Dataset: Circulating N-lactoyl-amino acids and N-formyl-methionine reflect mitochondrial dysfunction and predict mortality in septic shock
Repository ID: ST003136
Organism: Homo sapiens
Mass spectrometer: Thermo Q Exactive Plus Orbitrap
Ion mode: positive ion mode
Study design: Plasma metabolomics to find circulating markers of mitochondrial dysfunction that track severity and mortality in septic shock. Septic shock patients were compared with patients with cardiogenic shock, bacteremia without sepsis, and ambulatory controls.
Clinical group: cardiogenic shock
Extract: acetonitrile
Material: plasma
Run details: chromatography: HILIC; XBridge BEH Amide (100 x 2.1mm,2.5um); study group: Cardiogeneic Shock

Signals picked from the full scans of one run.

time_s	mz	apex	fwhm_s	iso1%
84	124.087	1.2e8	5	-
86	100.112	2.0e6	5	-
86	88.076	1.7e6	6	-
86	118.123	1.7e6	6	-
87	163.133	7.0e7	3	9
87	372.159	3.4e7	3	20
87	107.070	9.5e6	3	-
87	384.174	8.8e6	3	23
87	180.159	8.4e6	3	-
87	144.982	3.4e6	6	-
87	321.019	2.5e6	3	-
87	585.270	2.2e6	3	-
87	146.980	1.6e6	3	-
88	81.070	1.9e6	5	-
88	207.159	1.7e6	5	-
88	338.217	1.3e6	5	-
88	90.064	1.3e6	3	-
89	834.600	1.6e7	6	54
89	832.584	5.1e6	6	50
89	792.589	4.9e6	6	55
89	149.117	2.3e6	6	-
89	820.620	2.0e6	6	52
89	818.605	1.9e6	5	60
89	790.574	1.4e6	6	43
90	782.570	2.0e8	7	49
90	810.600	7.9e7	7	51
90	808.584	5.6e7	6	50
90	806.569	5.4e7	7	52
90	794.605	1.3e7	7	51
90	86.950	1.2e7	6	-
90	780.554	1.2e7	7	52
90	766.574	1.1e7	6	48
90	768.589	1.1e7	7	47
90	836.614	9.5e6	7	42
90	87.062	5.8e6	6	-
90	90.065	4.0e6	6	-
90	796.584	2.9e6	6	46
90	89.617	2.9e6	5	-
90	89.841	2.6e6	6	-
90	90.176	1.9e6	7	-
